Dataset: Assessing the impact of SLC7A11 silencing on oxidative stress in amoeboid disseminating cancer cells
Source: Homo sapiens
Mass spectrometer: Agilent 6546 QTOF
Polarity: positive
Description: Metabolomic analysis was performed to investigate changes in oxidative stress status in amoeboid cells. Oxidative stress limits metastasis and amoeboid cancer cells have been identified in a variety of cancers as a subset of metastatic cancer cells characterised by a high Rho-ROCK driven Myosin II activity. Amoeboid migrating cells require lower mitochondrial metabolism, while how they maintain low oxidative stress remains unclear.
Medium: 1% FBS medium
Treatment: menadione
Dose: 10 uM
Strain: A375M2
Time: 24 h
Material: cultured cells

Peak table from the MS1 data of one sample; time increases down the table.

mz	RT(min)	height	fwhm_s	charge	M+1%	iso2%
588.818	10.07	6.0e3	29	-	-	-
457.069	10.07	5.5e3	4	-	-	-
113.070	10.09	2.8e4	6	-	-	-
169.132	10.09	2.8e4	5	-	-	-
551.234	10.09	2.7e4	5	-	-	-
579.232	10.09	2.6e4	4	-	-	-
158.116	10.09	2.5e4	5	-	-	-
125.070	10.09	2.4e4	6	-	-	-
835.369	10.09	2.4e4	4	-	-	-
198.951	10.09	2.2e4	74	-	-	-
144.064	10.09	2.1e4	7	-	-	-
493.037	10.09	2.0e4	7	1	22	-
458.152	10.09	1.7e4	6	-	-	-
183.111	10.09	1.5e4	7	-	-	-
557.248	10.09	1.5e4	4	-	-	-
727.197	10.09	1.4e4	5	-	-	-
482.231	10.09	1.4e4	6	-	-	-
325.122	10.09	1.3e4	5	-	-	-
535.257	10.09	1.2e4	4	-	-	-
341.099	10.09	1.1e4	5	-	-	-
647.018	10.09	1.1e4	5	-	-	-
188.028	10.09	1.1e4	8	-	-	-
749.176	10.09	1.0e4	4	-	-	-
573.214	10.09	1.0e4	4	-	-	-
668.998	10.09	8.9e3	6	-	-	-
239.137	10.09	7.5e3	4	-	-	-
363.081	10.09	7.4e3	16	-	-	-
1423.807	10.09	6.2e3	9	1	76	-
176.064	10.09	6.2e3	4	-	-	-
765.144	10.09	5.8e3	4	-	-	-
499.053	10.09	5.8e3	4	-	-	-
392.144	10.09	5.7e3	6	-	-	-
281.078	10.09	5.6e3	5	-	-	-
251.100	10.11	1.3e4	5	-	-	-
290.194	10.11	1.3e4	6	-	-	-
138.090	10.11	1.1e4	6	-	-	-
515.019	10.11	9.8e3	6	-	-	-
455.079	10.11	9.8e3	6	-	-	-
141.065	10.11	8.9e3	6	-	-	-
684.965	10.11	7.0e3	5	-	-	-
211.386	10.11	7.0e3	4	-	-	-
334.113	10.11	5.6e3	6	-	-	-
190.178	10.12	1.6e4	4	-	-	-
439.122	10.12	1.4e4	4	-	-	-
857.475	10.12	1.3e4	6	-	-	-
1071.328	10.12	1.0e4	7	2	105	-
142.158	10.12	9.2e3	4	-	-	-
952.178	10.12	8.0e3	7	3	233	-
1071.953	10.12	7.8e3	8	-	-	-
1224.229	10.12	6.8e3	5	-	-	-
957.509	10.12	5.7e3	5	-	-	-
857.463	10.14	2.4e4	8	-	-	-
173.106	10.14	2.4e4	5	-	-	-
857.362	10.14	2.2e4	11	-	-	-
779.423	10.14	2.1e4	8	-	-	-
857.564	10.14	2.0e4	8	-	-	-
857.264	10.14	1.9e4	9	2	89	-
779.787	10.14	1.5e4	8	-	-	-
1071.576	10.14	1.4e4	8	-	-	-
330.224	10.14	1.4e4	5	-	-	-
714.639	10.14	1.3e4	8	-	-	-
714.723	10.14	1.2e4	9	-	-	-
1071.698	10.14	1.0e4	7	-	-	-
781.513	10.14	9.7e3	6	-	-	-
859.861	10.14	8.7e3	6	-	-	-
859.564	10.14	8.4e3	7	-	-	-
859.762	10.14	7.9e3	6	-	-	-
781.694	10.14	7.6e3	4	-	-	-
830.663	10.14	7.2e3	10	-	-	-
905.997	10.14	7.1e3	10	-	-	-
1107.001	10.14	6.9e3	8	-	-	-
954.847	10.14	6.7e3	7	3	91	-
1071.200	10.14	6.7e3	8	2	176	-
714.471	10.14	6.2e3	7	3	184	-
1072.077	10.14	6.2e3	6	-	-	-
714.973	10.14	6.2e3	7	-	-	-
1074.317	10.14	6.1e3	9	-	-	-
859.462	10.14	6.0e3	9	2	91	-
857.864	10.14	6.0e3	8	-	-	-
957.402	10.14	5.4e3	6	-	-	-
779.514	10.16	2.5e4	7	-	-	-
779.606	10.16	2.2e4	8	-	-	-
779.696	10.16	1.9e4	8	-	-	-
952.401	10.16	1.5e4	8	3	118	-
857.163	10.16	1.4e4	7	2	125	-
372.217	10.16	1.2e4	9	-	-	-
714.557	10.16	1.1e4	6	3	102	-
952.292	10.16	1.1e4	7	3	157	-
766.774	10.16	9.9e3	7	-	-	-
428.258	10.16	9.6e3	4	-	-	-
905.908	10.16	9.6e3	8	-	-	-
779.969	10.16	8.4e3	8	-	-	-
954.956	10.16	8.0e3	6	-	-	-
906.089	10.16	7.6e3	8	-	-	-
766.695	10.16	6.8e3	11	-	-	-
779.242	10.16	6.5e3	7	-	-	-
766.847	10.16	6.2e3	4	-	-	-
830.332	10.16	6.1e3	4	3	114	-
779.879	10.17	1.5e4	6	-	-	-
859.663	10.17	1.4e4	8	-	-	-
1071.451	10.17	1.2e4	8	-	-	-
779.332	10.17	1.1e4	7	-	-	-
952.750	10.17	8.5e3	11	-	-	-
830.420	10.17	7.9e3	8	3	92	-
1224.662	10.17	7.7e3	9	-	-	-
1224.512	10.17	7.3e3	8	-	-	-
766.624	10.17	7.3e3	7	-	-	-
781.606	10.17	6.8e3	7	-	-	-
766.928	10.17	6.6e3	9	-	-	-
123.115	10.17	6.4e3	4	-	-	-
996.598	10.17	5.6e3	4	-	-	-
1087.217	10.17	5.4e3	9	-	-	-
869.768	10.19	1.4e4	8	2	68	-
318.161	10.19	1.4e4	4	-	-	-
966.406	10.19	1.4e4	8	-	-	-
869.969	10.19	1.3e4	8	-	-	-
966.514	10.19	9.7e3	8	3	100	-
725.145	10.19	9.0e3	6	-	-	-
583.288	10.19	8.6e3	5	-	-	-
955.071	10.19	8.4e3	7	-	-	-
300.214	10.19	8.2e3	4	-	-	-
906.099	10.19	7.8e3	7	-	-	-
830.495	10.19	6.8e3	9	-	-	-
966.305	10.19	6.4e3	9	3	90	-
871.961	10.19	6.0e3	6	-	-	-
724.973	10.19	5.9e3	6	-	-	-
872.171	10.19	5.5e3	7	-	-	-
1242.379	10.19	5.4e3	5	-	-	-
966.182	10.19	5.3e3	4	3	149	-
195.111	10.21	1.6e4	7	-	-	-
790.789	10.21	1.6e4	4	-	-	-
791.061	10.21	1.4e4	8	-	-	-
869.870	10.21	1.4e4	5	-	-	-
870.068	10.21	1.4e4	7	-	-	-
790.882	10.21	1.3e4	7	-	-	-
791.157	10.21	1.2e4	7	-	-	-
870.170	10.21	1.0e4	7	-	-	-
1087.205	10.21	1.0e4	7	-	-	-
725.060	10.21	8.7e3	11	-	-	-
791.069	10.21	8.7e3	6	-	-	-
312.153	10.21	8.3e3	4	-	-	-
966.737	10.21	8.2e3	8	-	-	-
608.380	10.21	8.2e3	5	-	-	-
857.767	10.21	8.0e3	9	-	-	-
872.065	10.21	7.9e3	6	-	-	-
1087.080	10.21	7.4e3	10	2	69	-
725.226	10.21	7.0e3	7	-	-	-
840.755	10.21	7.0e3	8	2	94	-
791.337	10.21	6.8e3	7	-	-	-
721.006	10.21	6.5e3	6	-	-	-
966.748	10.21	6.3e3	6	-	-	-
968.846	10.21	6.0e3	6	-	-	-
725.394	10.21	5.5e3	5	-	-	-
1087.452	10.21	5.4e3	6	-	-	-
776.314	10.21	5.3e3	8	-	-	-
372.150	10.22	2.1e4	6	-	-	-
790.973	10.22	1.7e4	7	-	-	-
334.135	10.22	1.1e4	4	-	-	-
776.391	10.22	9.6e3	10	-	-	-
917.272	10.22	7.8e3	8	-	-	-
790.704	10.22	7.2e3	5	-	-	-
917.557	10.22	7.2e3	8	-	-	-
917.462	10.22	7.1e3	7	-	-	-
776.236	10.22	6.7e3	6	-	-	-
264.046	10.22	6.3e3	13	-	-	-
917.544	10.22	6.0e3	9	-	-	-
309.128	10.22	5.8e3	5	-	-	-
1009.005	10.22	5.4e3	10	-	-	-
112.111	10.24	2.7e4	5	-	-	-
158.116	10.24	2.2e4	6	-	-	-
183.147	10.24	1.8e4	5	-	-	-
141.101	10.24	1.5e4	5	-	-	-
551.234	10.24	1.5e4	5	-	-	-
966.294	10.24	1.2e4	6	3	95	-
509.004	10.24	1.2e4	6	-	-	-
841.006	10.24	1.1e4	6	-	-	-
917.368	10.24	9.7e3	6	-	-	-
917.193	10.24	8.7e3	7	-	-	-
776.472	10.24	8.0e3	5	-	-	-
840.916	10.24	8.0e3	7	3	83	-
727.195	10.24	7.9e3	4	-	-	-
210.108	10.24	7.6e3	4	-	-	-
966.416	10.24	7.5e3	6	-	-	-
114.054	10.24	7.1e3	4	-	-	-
138.090	10.24	7.1e3	5	-	-	-
776.543	10.24	6.8e3	6	-	-	-
281.134	10.24	6.6e3	7	-	-	-
141.065	10.24	6.3e3	4	-	-	-
917.180	10.24	6.0e3	7	-	-	-
791.253	10.24	5.9e3	7	-	-	-
499.053	10.24	5.6e3	4	-	-	-
425.050	10.24	5.5e3	4	-	-	-
697.355	10.24	5.3e3	4	-	-	-
493.037	10.26	1.9e4	7	-	-	-
110.974	10.26	1.3e4	5	-	-	-
325.121	10.26	1.2e4	5	-	-	-
579.233	10.26	1.2e4	4	-	-	-
647.019	10.26	1.1e4	5	-	-	-
477.060	10.26	8.2e3	5	-	-	-
668.996	10.26	8.1e3	6	-	-	-
684.965	10.26	7.2e3	6	-	-	-
1121.007	10.26	6.5e3	6	-	-	-
841.169	10.26	6.2e3	10	-	-	-
917.280	10.26	6.1e3	6	-	-	-
690.977	10.26	5.6e3	5	-	-	-
317.085	10.26	5.3e3	4	-	-	-
712.961	10.26	5.3e3	5	-	-	-
173.106	10.27	2.4e4	5	-	-	-
220.933	10.27	2.4e4	25	-	-	-
699.401	10.27	9.8e3	5	-	-	-
267.118	10.27	8.1e3	6	-	-	-
180.928	10.29	1.5e4	65	-	-	-
223.092	10.29	9.2e3	8	-	-	-
202.923	10.29	9.0e3	64	-	-	-
102.924	10.31	2.9e4	48	-	-	-
428.825	10.31	2.0e4	61	-	-	-
198.939	10.31	1.9e4	35	-	-	-
130.085	10.31	1.9e4	8	-	-	-
434.841	10.31	1.4e4	17	-	-	-
242.914	10.31	9.9e3	22	-	-	-
282.890	10.31	9.2e3	26	-	-	-
357.212	10.31	7.8e3	4	-	-	-
751.372	10.31	7.2e3	4	-	-	-
566.841	10.31	6.8e3	44	-	-	-
604.787	10.31	5.6e3	38	-	-	-
218.909	10.31	5.3e3	10	-	-	-
116.940	10.32	2.6e4	65	-	-	-
412.859	10.32	1.8e4	59	-	-	-
158.080	10.32	1.7e4	8	-	-	-
298.868	10.32	1.5e4	36	-	-	-
673.334	10.32	1.1e4	4	-	-	-
258.880	10.32	1.1e4	23	-	-	-
140.949	10.32	1.1e4	31	-	-	-
652.405	10.32	1.0e4	4	-	-	-
226.054	10.32	9.1e3	10	-	-	-
854.293	10.32	8.9e3	8	-	-	-
340.175	10.32	8.4e3	5	-	-	-
450.807	10.32	8.2e3	24	-	-	-
102.942	10.32	7.2e3	34	-	-	-
239.965	10.32	7.1e3	72	-	-	-
320.849	10.32	6.7e3	11	-	-	-
943.224	10.32	6.6e3	4	-	-	-
943.307	10.32	6.1e3	4	-	-	-
326.866	10.32	5.3e3	5	-	-	-
269.111	10.34	1.3e4	7	-	-	-
218.887	10.34	1.1e4	35	-	-	-
453.339	10.34	9.1e3	5	-	-	-
456.823	10.34	8.2e3	30	-	-	-
304.884	10.34	7.7e3	13	-	-	-
854.010	10.34	7.4e3	7	-	-	-
491.295	10.34	7.3e3	4	-	-	-
940.352	10.34	7.3e3	7	-	-	-
136.930	10.34	7.3e3	43	-	-	-
1131.567	10.34	6.9e3	5	-	-	-
919.780	10.34	6.4e3	6	-	-	-
626.766	10.34	6.0e3	5	-	-	-
372.868	10.34	6.0e3	42	-	-	-
242.031	10.36	1.4e4	12	-	-	-
1065.932	10.36	9.5e3	8	-	-	-
1141.491	10.36	9.4e3	7	-	-	-
126.935	10.36	9.1e3	22	-	-	-
854.153	10.36	8.1e3	6	-	-	-
999.182	10.36	8.0e3	9	-	-	-
1065.859	10.36	7.9e3	7	-	-	-
1077.325	10.36	7.3e3	7	-	-	-
1065.323	10.36	6.8e3	13	3	187	-
940.232	10.36	6.4e3	4	-	-	-
940.289	10.36	6.2e3	7	-	-	-
371.989	10.36	5.5e3	7	-	-	-
1065.531	10.37	1.8e4	7	-	-	-
1141.781	10.37	1.6e4	9	-	-	-
1065.596	10.37	1.6e4	9	-	-	-
1141.566	10.37	1.3e4	8	-	-	-
1065.461	10.37	1.1e4	10	3	135	-
998.996	10.37	1.1e4	6	-	-	-
1150.796	10.37	1.1e4	5	-	-	-
854.226	10.37	1.0e4	7	-	-	-
999.065	10.37	9.6e3	8	-	-	-
1065.388	10.37	9.2e3	10	3	197	-
1073.663	10.37	8.9e3	9	3	257	-
1150.926	10.37	7.9e3	8	-	-	-
947.828	10.37	7.4e3	10	-	-	-
1077.399	10.37	7.3e3	4	-	-	-
1077.126	10.37	7.3e3	5	-	-	-
1154.063	10.37	7.3e3	4	-	-	-
1229.452	10.37	7.1e3	7	-	-	-
1163.070	10.37	6.6e3	7	-	-	-
863.153	10.37	6.5e3	9	-	-	-
1154.203	10.37	6.0e3	6	-	-	-
863.085	10.37	6.0e3	15	-	-	-
1150.497	10.39	1.7e4	8	-	-	-
1007.061	10.39	1.7e4	9	-	-	-
1074.196	10.39	1.4e4	12	-	-	-
1141.711	10.39	1.1e4	9	-	-	-
998.932	10.39	9.6e3	9	-	-	-
1141.421	10.39	8.9e3	8	2	85	-
1163.210	10.39	8.1e3	11	-	-	-
1065.401	10.39	8.0e3	11	3	225	-
1162.993	10.39	8.0e3	10	-	-	-
947.766	10.39	7.9e3	8	-	-	-
999.056	10.39	7.7e3	14	-	-	-
1067.061	10.39	7.5e3	6	-	-	-
1164.709	10.39	7.2e3	6	-	-	-
1229.529	10.39	6.4e3	7	-	-	-
1257.294	10.39	6.3e3	8	-	-	-
1239.298	10.39	6.2e3	4	-	-	-
1164.635	10.39	6.1e3	7	-	-	-
1229.378	10.39	5.8e3	8	-	-	-
1077.456	10.39	5.7e3	5	-	-	-
264.897	10.39	5.6e3	10	-	-	-
940.479	10.39	5.4e3	13	-	-	-
1073.932	10.41	2.5e4	8	-	-	-
1150.641	10.41	1.8e4	8	-	-	-
1073.798	10.41	1.8e4	7	3	103	-
1007.001	10.41	1.7e4	8	-	-	-
392.145	10.41	1.7e4	6	-	-	-
1006.938	10.41	1.7e4	9	-	-	-
1006.811	10.41	1.6e4	8	-	-	-
1141.637	10.41	1.6e4	9	-	-	-
1150.710	10.41	1.6e4	6	-	-	-
1150.428	10.41	1.5e4	10	-	-	-
1006.747	10.41	1.4e4	10	-	-	-
1006.683	10.41	1.2e4	10	2	80	-
1150.354	10.41	1.1e4	12	2	98	-
1074.268	10.41	1.1e4	9	-	-	-
1085.660	10.41	1.1e4	6	-	-	-
570.820	10.41	9.7e3	5	-	-	-
1163.134	10.41	9.7e3	11	-	-	-
1085.529	10.41	8.7e3	13	3	109	-
947.706	10.41	8.5e3	8	-	-	-
1075.464	10.41	8.5e3	9	-	-	-
1152.210	10.41	8.3e3	9	-	-	-
1075.328	10.41	8.2e3	11	3	101	-
1239.076	10.41	8.1e3	8	-	-	-
1238.919	10.41	7.8e3	12	-	-	-
1085.676	10.41	7.8e3	7	-	-	-
1085.797	10.41	7.7e3	7	-	-	-
1017.939	10.41	7.6e3	9	-	-	-
1239.233	10.41	7.4e3	12	-	-	-
947.592	10.41	7.1e3	7	-	-	-
1073.594	10.41	7.0e3	7	-	-	-
1018.060	10.41	6.9e3	7	-	-	-
1017.808	10.41	6.9e3	6	-	-	-
1017.872	10.41	6.9e3	13	-	-	-
1238.846	10.41	6.6e3	9	-	-	-
1087.193	10.41	6.5e3	9	-	-	-
1152.069	10.41	6.5e3	9	-	-	-
854.079	10.41	5.7e3	11	-	-	-
1164.849	10.41	5.7e3	5	-	-	-
1171.999	10.41	5.7e3	14	-	-	-
1238.765	10.41	5.6e3	9	-	-	-
1141.995	10.41	5.5e3	6	-	-	-
1073.867	10.42	2.4e4	8	-	-	-
603.335	10.42	2.0e4	5	-	-	-
1006.753	10.42	1.8e4	9	-	-	-
1150.570	10.42	1.7e4	12	-	-	-
1073.728	10.42	1.3e4	9	3	192	-
1238.996	10.42	1.1e4	9	-	-	-
1152.141	10.42	9.7e3	6	-	-	-
1140.633	10.42	9.6e3	6	-	-	-
1163.278	10.42	9.5e3	10	-	-	-
1159.717	10.42	8.9e3	15	-	-	-
1239.154	10.42	8.7e3	9	-	-	-
1163.147	10.42	8.5e3	6	-	-	-
1006.621	10.42	8.2e3	10	2	171	-
1150.998	10.42	8.1e3	9	-	-	-
605.333	10.42	7.2e3	4	-	-	-
1075.532	10.42	6.8e3	6	-	-	-
1075.597	10.42	6.7e3	6	-	-	-
1162.928	10.42	6.4e3	5	2	153	-
1077.466	10.42	6.4e3	7	-	-	-
1162.615	10.42	6.2e3	4	-	-	-
1008.180	10.42	5.7e3	7	-	-	-
1152.277	10.42	5.5e3	9	-	-	-
955.183	10.42	5.5e3	4	-	-	-
1006.871	10.44	1.5e4	10	-	-	-
1075.397	10.44	9.0e3	11	-	-	-
1014.690	10.44	9.0e3	15	-	-	-
1150.277	10.44	7.5e3	9	2	199	-
1248.538	10.44	7.2e3	8	-	-	-
1075.518	10.44	6.7e3	6	-	-	-
295.112	10.44	6.4e3	9	-	-	-
1085.396	10.44	6.3e3	4	3	116	-
1082.590	10.44	6.2e3	14	-	-	-
947.886	10.44	5.9e3	4	-	-	-
1082.669	10.44	5.8e3	10	-	-	-
1082.141	10.46	1.2e4	5	-	-	-
1082.332	10.46	1.1e4	11	-	-	-
1082.202	10.46	9.6e3	13	3	99	-
1014.879	10.46	8.5e3	11	-	-	-
1085.461	10.46	7.7e3	8	-	-	-
1159.425	10.46	7.4e3	8	-	-	-
1014.932	10.46	6.9e3	7	-	-	-
1014.564	10.46	6.8e3	18	-	-	-
1093.931	10.46	6.5e3	10	-	-	-
1171.924	10.46	5.9e3	12	-	-	-
1248.698	10.46	5.3e3	10	-	-	-
1082.268	10.47	1.3e4	9	-	-	-
757.442	10.47	1.1e4	4	-	-	-
1159.500	10.47	9.6e3	12	-	-	-
